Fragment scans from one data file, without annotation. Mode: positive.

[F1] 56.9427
41.0390 6
42.0338 7
56.9421 100

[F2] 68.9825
40.9866 31
41.0398 32
50.6099 17
52.9393 100
53.0032 7
65.9652 37

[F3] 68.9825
42.0336 58
55.9341 16
65.9651 100

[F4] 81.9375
41.0380 26
54.0330 23
67.9519 100
79.0528 47

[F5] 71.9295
42.0332 8
44.0500 100
55.0532 3
55.9349 28
55.9575 8
56.0490 21
56.9346 3
57.0585 38
69.7760 8
71.9298 16

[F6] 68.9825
42.0340 100
52.9397 58
65.9659 60

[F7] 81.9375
41.0394 31
49.9452 31
50.9885 8
67.0413 100
67.0667 5
80.0574 5

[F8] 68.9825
42.0336 100

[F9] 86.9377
42.9666 16
55.9342 3
56.9417 7
57.9309 2
69.9340 100
69.9569 12
71.9534 4

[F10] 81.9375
81.0717 13
81.9599 100
82.0359 3
82.0667 30

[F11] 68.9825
41.0402 20
42.0336 100
42.0578 2

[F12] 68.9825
40.9866 21
41.0389 100
49.0797 67
68.9846 14

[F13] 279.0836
81.0674 8
119.0825 32
137.9833 40
191.1041 49
191.1566 2
201.0472 8
210.8570 100
210.8987 11
210.9226 5
214.9438 83
232.8353 15
235.8754 12
236.8736 17
242.7927 32
261.0759 17
261.0950 13
279.0808 77

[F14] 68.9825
41.0403 29
42.0347 100
42.0634 2
43.0431 27

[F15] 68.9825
41.0223 5
42.0347 100
42.0645 4
52.9387 11
68.9845 3

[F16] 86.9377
40.9702 56
42.9665 31
43.0194 54
43.0513 2
53.9391 6
55.9340 13
58.0656 46
69.0321 31
69.9337 100
69.9701 2
70.9417 32

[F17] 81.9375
41.0384 51
53.9376 100
53.9723 5
81.9394 4

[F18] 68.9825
68.9517 100
69.0449 52
69.0708 1

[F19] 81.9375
54.0311 4
55.0542 100

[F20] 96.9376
42.0340 20
53.9391 3
55.9455 100
57.0215 34
59.9291 12
68.9514 20
68.9826 44
69.0429 51

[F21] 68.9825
42.0331 100
65.9645 53

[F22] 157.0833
40.9698 11
40.9822 2
43.0174 8
44.9906 6
52.9483 100
72.9868 11
73.0490 12
74.9331 12
83.9307 27
84.9369 3
96.9364 25
96.9455 13
97.9391 5
98.9447 4

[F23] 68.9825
41.0392 100
42.0354 25
42.1142 8

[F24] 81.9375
62.9618 24
79.0554 100
80.0570 49

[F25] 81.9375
41.0379 22
41.0451 8
49.9453 100
79.9429 10

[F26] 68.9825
40.9870 40
41.0373 100
52.9400 19

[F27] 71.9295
40.5813 3
42.0334 9
43.0404 2
44.0498 100
53.0362 1
55.9343 17
55.9575 12
56.0521 7
57.0574 19
57.1736 2
62.0868 3
70.0604 7
71.9277 15

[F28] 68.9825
40.4951 48
40.5226 2
41.0394 100
42.0342 79
42.0577 4
42.6643 9

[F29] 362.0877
43.0544 11
69.0327 9
81.0330 12
113.0580 23
125.0612 10
139.0730 13
207.0011 8
207.0575 28
208.0094 3
242.8947 1
265.1023 82
265.2183 2
265.2672 1
265.7621 2
265.9756 2
266.1063 10
277.8162 6
282.1341 5
288.7991 5
344.2564 5
354.3264 1
362.0905 100

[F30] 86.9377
40.9710 6
41.9583 21
42.0335 14
42.9658 20
44.0508 2
53.9387 6
56.9428 19
57.9339 13
57.9863 6
69.9337 100
70.9416 66
70.9685 2
86.9386 50

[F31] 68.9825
40.4937 39
40.5181 2
41.0383 56
42.0340 100
42.0588 4
52.9395 19

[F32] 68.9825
41.0386 83
42.0340 100
42.0585 4

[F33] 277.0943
57.0336 36
84.9589 63
123.0779 28
183.8900 32
200.9064 18
204.8324 28
212.9518 31
248.8391 31
252.7928 8
277.0963 100

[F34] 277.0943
42.0600 4
56.9636 8
67.0554 37
83.0496 12
153.0686 10
167.0628 3
183.8914 37
192.8389 4
214.8693 32
214.9278 1
215.8612 37
217.8536 9
249.1567 4
259.1143 12
277.0966 100

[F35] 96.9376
54.9352 4
55.9453 100
55.9768 1
68.9827 55
69.0682 8

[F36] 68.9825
41.0389 100
41.6644 4
42.0330 5
65.9646 37

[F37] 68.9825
40.4953 63
41.0026 54
41.0386 46
41.1672 1
42.0341 100
42.0645 2
56.9349 22

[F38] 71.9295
40.2461 3
42.0328 3
43.9495 3
44.0499 100
53.0388 9
55.0549 17
55.9346 16
55.9569 20
56.0478 10
56.1932 3
57.0563 31
71.9292 40

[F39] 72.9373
41.0126 2
42.0340 2
44.0504 3
44.9924 7
45.0338 13
55.9349 83
56.0389 1
72.9371 100

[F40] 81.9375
61.9980 16
67.0412 100
81.9351 46

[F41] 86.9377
42.9665 18
44.0503 15
53.9386 15
56.9414 17
59.0306 12
69.9334 51
70.0398 3
70.9406 100
70.9764 1

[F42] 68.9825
41.0397 13
42.0335 100
68.9844 4

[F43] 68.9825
40.9878 12
41.0390 100
41.0645 3
42.0325 38

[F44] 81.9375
53.0380 100
72.1559 8

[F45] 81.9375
42.0331 100
53.0387 79
55.9341 38

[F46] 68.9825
41.7729 4
42.0334 81
42.0417 79
52.9407 100
52.9755 3
60.7162 3
65.9667 83
66.0341 54

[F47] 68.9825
40.4943 48
41.0392 14
42.0342 100
51.0959 19
55.9356 44

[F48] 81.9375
41.0390 100
41.0624 6
67.0406 92
80.0485 50

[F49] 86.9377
40.9696 14
42.9658 19
53.9400 23
57.9331 25
58.9383 6
69.9347 79
69.9700 1
70.9424 100

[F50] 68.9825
41.0398 100
41.0695 2
42.0355 37
55.9336 22

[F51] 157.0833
44.0496 12
46.9946 26
51.9404 90
52.9482 54
55.9340 7
56.9642 43
67.9335 41
67.9590 2
72.9855 7
75.0262 19
83.9304 100
83.9669 1
84.9372 7
85.9624 5
88.9806 10
94.9399 22
95.8619 5
96.9366 71
108.9505 23
108.9930 1
113.0728 4
120.9687 52
121.0076 2
124.9569 32
130.0651 3

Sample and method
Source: Homo sapiens
MS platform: 6545 Q-TOF LC/MS
Study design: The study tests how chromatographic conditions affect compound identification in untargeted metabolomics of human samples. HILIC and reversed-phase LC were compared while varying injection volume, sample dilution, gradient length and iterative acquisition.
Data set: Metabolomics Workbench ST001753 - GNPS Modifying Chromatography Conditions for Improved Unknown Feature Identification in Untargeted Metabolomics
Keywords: GNPS
